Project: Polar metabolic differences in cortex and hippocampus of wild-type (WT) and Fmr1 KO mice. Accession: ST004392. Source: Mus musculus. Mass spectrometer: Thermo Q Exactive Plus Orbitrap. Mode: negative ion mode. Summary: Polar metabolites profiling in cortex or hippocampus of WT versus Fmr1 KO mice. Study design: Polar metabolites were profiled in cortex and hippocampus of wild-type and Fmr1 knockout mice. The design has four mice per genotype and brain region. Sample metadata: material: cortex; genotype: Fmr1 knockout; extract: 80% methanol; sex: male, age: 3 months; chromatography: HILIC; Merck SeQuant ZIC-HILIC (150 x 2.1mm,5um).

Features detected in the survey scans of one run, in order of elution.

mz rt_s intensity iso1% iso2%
199.133 624 3.5e4 - -
131.070 624 3.2e4 - -
303.258 624 3.2e4 - -
350.103 624 3.0e4 - -
536.087 624 8.1e4 39 -
303.060 624 6.4e4 - -
585.096 624 3.0e4 - -
325.065 626 1.7e5 13 -
130.533 626 5.6e4 - -
513.022 626 5.6e4 - -
356.722 626 5.4e4 - -
242.063 626 5.3e4 - -
332.021 626 4.5e4 - -
105.018 626 4.0e4 - -
276.092 627 2.6e5 - -
423.043 627 6.6e4 23 -
125.023 628 3.4e5 - -
402.011 628 1.7e5 - -
122.032 628 3.1e4 - -
370.979 629 1.3e5 - -
565.119 629 6.2e4 - -
277.093 629 3.5e4 - -
461.082 629 2.9e4 - -
257.078 630 7.4e4 - -
136.948 630 3.9e4 - -
207.039 630 3.5e4 - -
593.159 630 3.4e4 - -
254.991 630 1.6e5 - -
373.066 630 3.1e4 - -
475.061 631 7.9e4 - -
306.908 631 6.1e4 - -
215.129 631 3.3e4 - -
297.071 632 6.4e4 - -
535.117 632 6.3e4 - -
445.015 633 1.6e5 12 -
665.070 633 1.2e5 30 -
243.062 633 1.0e5 - -
332.031 633 5.5e4 - -
114.018 633 4.4e4 - -
198.917 633 4.0e4 - -
164.115 633 3.8e4 - -
175.043 633 3.4e4 - -
314.906 633 3.7e4 - -
121.040 634 2.5e5 - -
103.058 634 5.6e4 - -
132.867 634 4.5e4 - -
189.078 634 3.3e4 - -
519.088 635 3.1e4 - -
209.030 636 1.5e5 - -
549.098 636 6.5e4 - -
214.996 636 5.7e4 - -
118.950 636 4.3e4 - -
138.019 636 4.2e4 - -
186.078 636 4.1e4 - -
147.067 636 4.1e4 - -
402.080 636 3.4e4 - -
150.066 636 3.2e4 - -
199.097 636 3.2e4 - -
254.034 636 3.1e4 - -
501.042 636 8.0e4 - -
387.045 637 3.7e4 - -
155.107 637 3.5e4 - -
304.079 637 1.2e5 - -
518.086 639 1.2e5 - -
416.966 639 7.5e4 16 -
378.981 639 7.0e4 - -
252.924 639 5.2e4 - -
472.964 639 3.7e4 - -
519.053 639 2.9e5 - -
337.000 639 2.2e5 - -
374.987 639 1.1e5 12 -
318.989 639 7.1e4 - -
566.107 639 4.7e4 22 -
312.891 639 3.1e4 - -
457.051 640 9.7e4 19 -
398.956 640 7.3e4 - -
414.978 640 4.4e4 - -
149.008 640 4.1e4 - -
341.109 640 3.6e4 - -
450.982 640 3.2e4 - -
338.067 640 3.2e4 - -
259.037 640 3.6e4 - -
281.005 642 8.6e4 - -
520.056 642 4.5e4 37 -
476.959 642 3.2e4 - -
613.035 642 8.3e4 - -
175.998 643 2.5e5 - -
126.030 643 8.2e4 - -
190.035 643 7.1e4 - -
567.068 643 4.8e4 - -
348.105 643 3.4e4 - -
965.158 643 3.4e4 - -
427.005 643 1.7e5 12 -
273.038 643 1.5e5 - -
234.914 643 7.9e4 - -
121.028 644 2.7e5 - -
313.004 644 4.5e4 - -
352.021 644 3.5e4 - -
99.044 644 3.0e4 - -
338.005 645 5.5e4 - -
338.049 645 3.3e4 - -
107.035 646 3.4e5 - -
165.040 646 1.8e5 - -
83.024 646 1.2e5 - -
121.051 646 9.2e4 - -
148.051 646 9.1e4 - -
136.051 646 8.6e4 - -
122.035 646 7.2e4 - -
133.051 646 6.9e4 - -
157.051 646 6.5e4 - -
80.964 646 5.8e4 - -
123.055 646 5.1e4 - -
93.008 646 4.4e4 - -
81.044 646 4.3e4 - -
871.176 646 4.1e4 - -
614.144 646 1.7e5 - -
505.062 646 6.6e4 20 -
322.930 647 1.9e5 11 -
156.935 647 1.5e5 - -
334.958 647 1.4e5 8 -
272.089 647 1.0e5 - -
218.013 647 4.9e4 - -
304.061 648 5.7e4 - -
115.075 649 2.3e5 - -
667.065 649 1.6e5 39 51
306.067 649 1.5e5 24 -
148.964 649 1.4e5 - -
187.024 649 9.0e4 - -
649.100 649 5.6e4 - -
731.105 649 5.5e4 - -
474.059 649 5.3e4 - -
687.108 649 5.3e4 - -
154.061 649 3.3e4 - -
99.007 649 3.0e4 - -
152.534 649 2.9e4 - -
308.978 649 7.7e4 - -
400.907 649 3.0e4 - -
246.062 650 5.1e4 - -
655.110 650 4.7e4 30 -
143.034 650 4.2e4 - -
206.163 650 3.8e4 - -
615.145 650 3.6e4 32 -
113.060 650 3.0e4 - -
329.028 652 7.1e4 17 -
709.122 652 6.2e4 - -
211.001 652 4.8e4 - -
753.084 652 3.4e4 - -
125.096 652 3.0e4 - -
121.040 653 2.1e5 - -
259.013 653 9.3e4 - -
204.998 653 4.0e4 - -
333.029 653 2.9e4 - -
80.964 655 6.8e4 - -
293.534 655 6.6e4 - -
324.919 655 6.6e4 - -
328.044 655 4.9e4 - -
89.020 655 4.0e4 - -
554.124 655 3.3e4 36 -
420.092 655 3.3e4 - -
306.006 655 1.2e5 10 6
325.071 655 6.4e4 12 -
129.018 656 2.8e5 - -
108.019 656 7.6e4 - -
110.035 656 7.0e4 - -
113.034 656 6.3e4 - -
186.078 656 5.9e4 - -
206.030 656 5.8e4 - -
95.024 656 5.6e4 - -
124.050 656 5.4e4 - -
147.067 656 5.1e4 - -
107.024 656 5.0e4 - -
160.051 656 4.6e4 - -
93.008 656 4.4e4 - -
202.072 656 4.2e4 - -
187.062 656 4.1e4 - -
189.078 656 4.1e4 - -
208.028 656 4.1e4 - -
173.046 656 3.5e4 - -
94.029 656 3.4e4 - -
229.046 656 2.0e5 11 -
302.065 658 5.0e4 - -
144.110 658 3.0e4 - -
247.057 659 2.9e5 - -
561.978 659 8.9e4 - -
127.050 659 4.0e4 - -
87.007 660 3.5e5 - -
121.028 660 2.8e5 - -
112.011 660 1.8e5 - -
191.004 660 4.5e4 - -
131.070 660 3.0e4 - -
138.970 662 2.5e5 - -
180.521 662 7.1e4 - -
190.933 662 4.2e4 - -
373.972 662 3.0e4 - -
372.985 662 4.3e4 - -
115.075 663 2.9e5 - -
482.962 663 2.5e5 - -
121.040 663 2.5e5 - -
191.010 663 2.2e5 - -
123.044 663 1.9e5 - -
464.000 663 1.6e5 - -
174.936 663 8.2e4 - -
519.995 663 6.3e4 - -
404.044 663 5.4e4 14 -
194.936 663 5.2e4 - -
885.043 663 4.8e4 - -
371.975 663 4.2e4 - -
168.990 663 4.0e4 - -
237.099 663 3.5e4 - -
293.997 664 9.6e4 - -
121.028 665 3.1e5 - -
463.986 665 8.3e4 28 -
191.007 665 7.7e4 - -
137.060 665 3.5e4 - -
504.930 665 3.0e4 41 -
444.022 665 1.5e5 10 -
441.985 665 3.5e4 - -
372.971 666 1.5e5 - -
539.984 666 5.6e4 - -
621.038 667 6.1e4 20 -
357.998 667 4.0e4 - -
147.029 668 1.7e5 - -
190.933 668 7.2e4 - -
154.998 668 5.8e4 - -
130.022 668 5.0e4 - -
217.016 668 4.3e4 - -
121.040 669 2.5e5 - -
132.056 669 2.4e5 - -
109.040 669 2.4e5 - -
145.051 669 2.1e5 - -
131.034 669 1.5e5 - -
148.051 669 1.4e5 - -
157.051 669 1.3e5 - -
118.040 669 1.3e5 - -
122.035 669 1.3e5 - -
171.067 669 1.1e5 - -
120.056 669 1.1e5 - -
130.040 669 9.7e4 - -
163.062 669 9.6e4 - -
105.045 669 9.5e4 - -
121.051 669 9.5e4 - -
134.035 669 8.8e4 - -
133.051 669 8.3e4 - -
175.062 669 7.3e4 - -
150.066 669 6.3e4 - -
92.024 669 6.3e4 - -
123.055 669 5.3e4 - -
160.051 669 4.7e4 - -
113.012 669 4.5e4 - -
125.034 669 4.2e4 - -
94.029 669 4.1e4 - -
228.088 669 3.7e4 - -
201.077 669 3.6e4 - -
146.035 669 3.5e4 - -
225.089 669 3.1e4 - -
194.927 671 1.2e5 - -
98.955 672 8.5e4 - -
293.045 672 6.7e4 - -
213.001 672 6.3e4 - -
126.988 672 5.7e4 - -
135.044 672 4.5e4 - -
145.061 672 3.1e4 - -
116.034 672 2.9e4 - -
358.055 672 1.7e5 - -
143.107 674 2.6e5 10 -
90.970 674 2.5e5 - -
625.187 674 1.4e5 22 7
212.988 674 1.3e5 - -
986.811 674 5.5e4 - -
130.997 674 5.1e4 - -
93.016 674 4.2e4 - -
103.039 674 4.1e4 - -
262.057 674 3.2e4 - -
191.028 675 2.7e5 - -
191.031 675 1.1e5 - -
208.534 675 5.5e4 - -
216.919 675 4.1e4 - -
164.115 675 3.2e4 - -
74.989 675 3.0e4 - -
310.969 675 3.3e4 - -
432.971 676 7.4e4 - -
560.034 676 6.3e4 25 -
216.909 676 5.6e4 - -
191.005 676 4.6e4 - -
191.011 678 2.3e5 - -
206.038 678 1.0e5 - -
187.024 678 7.7e4 - -
986.518 678 7.6e4 - -
128.071 678 6.8e4 - -
190.991 678 6.7e4 - -
310.979 678 3.2e4 - -
368.999 679 2.2e5 - -
464.072 679 6.6e4 - -
118.941 679 6.6e4 - -
187.144 679 6.2e4 - -
582.016 679 3.8e4 14 -
149.060 679 3.3e4 - -
157.013 681 6.7e4 - -
164.071 681 6.4e4 - -
262.006 681 4.1e4 - -
116.034 681 2.9e4 - -
301.531 682 1.0e5 25 -
79.956 682 7.1e4 - -
140.965 682 3.4e4 - -
525.020 684 3.5e5 13 -
481.978 684 4.0e4 - -
208.934 684 3.4e4 - -
189.078 684 3.3e4 - -
382.101 684 3.0e4 - -
235.046 684 2.9e4 - -
107.035 685 3.3e5 - -
292.892 685 7.6e4 - -
130.040 685 7.3e4 - -
626.053 685 5.5e4 22 -
186.078 685 5.4e4 - -
484.049 687 2.0e5 17 -
282.029 687 1.2e5 - -
310.902 687 4.0e4 - -
83.024 688 1.3e5 - -
134.035 688 6.5e4 - -
107.024 688 5.0e4 - -
164.115 688 3.4e4 - -
144.056 688 3.3e4 - -
166.065 688 3.0e4 - -
432.126 688 1.6e5 - -
399.010 690 9.0e4 - -
91.029 690 8.0e4 - -
136.051 690 6.8e4 - -
92.024 690 6.3e4 - -
254.982 690 4.7e4 - -
175.062 690 4.6e4 - -
147.067 690 4.5e4 - -
162.066 690 4.4e4 - -
150.066 690 4.4e4 - -
81.044 690 4.2e4 - -
95.024 690 3.9e4 - -
922.529 691 1.2e5 - -
216.135 691 7.3e4 - -
885.706 692 8.6e4 - -
206.162 692 3.7e4 - -
885.465 694 1.6e5 - -
962.596 694 6.9e4 - -
922.570 695 1.3e5 - -
216.928 695 8.3e4 - -
424.083 695 3.2e4 - -
213.143 695 3.0e4 - -
922.486 697 1.2e5 - -
131.081 697 1.1e5 - -
376.100 697 4.9e4 - -
922.403 697 4.1e4 - -
191.028 697 3.5e4 - -
173.957 697 3.2e4 - -
308.073 698 5.9e4 - -
444.070 698 3.2e4 - -
338.049 700 1.1e5 - -
480.931 700 3.3e4 - -
416.966 700 3.6e4 - -
360.971 701 1.8e5 - -
307.080 701 1.5e5 - -
259.022 701 1.3e5 - -
168.990 701 1.3e5 - -
159.984 701 9.1e4 - -
272.089 701 6.7e4 14 -
458.949 701 4.5e4 - -
186.114 701 3.1e4 - -
133.040 703 3.0e4 - -
206.163 703 3.0e4 - -
440.937 703 3.7e4 - -
418.955 704 8.1e4 - -
321.982 704 5.9e4 - -
155.107 704 3.3e4 - -
241.012 706 7.4e4 5 -
114.018 706 3.3e4 - -
199.133 706 3.2e4 - -
234.913 706 1.4e5 - -
342.960 707 9.5e4 6 -
464.098 707 8.0e4 19 -
95.024 707 4.2e4 - -
166.065 707 3.1e4 - -
86.023 707 3.0e4 - -
145.051 708 1.4e5 - -
121.051 708 8.1e4 - -
134.035 708 7.6e4 - -
157.051 708 7.4e4 - -
133.051 708 6.9e4 - -
175.062 708 5.8e4 - -
150.066 708 5.2e4 - -
223.001 708 3.8e4 - -
93.008 708 3.8e4 - -
107.024 708 3.8e4 - -
189.077 708 3.7e4 - -
127.050 708 3.4e4 - -
177.077 708 3.3e4 - -
160.051 708 3.1e4 - -
154.061 708 3.0e4 - -
390.116 709 1.6e5 - -
174.946 710 2.3e5 - -
252.924 710 9.3e4 - -
202.073 710 3.7e4 - -
122.024 710 3.3e4 - -
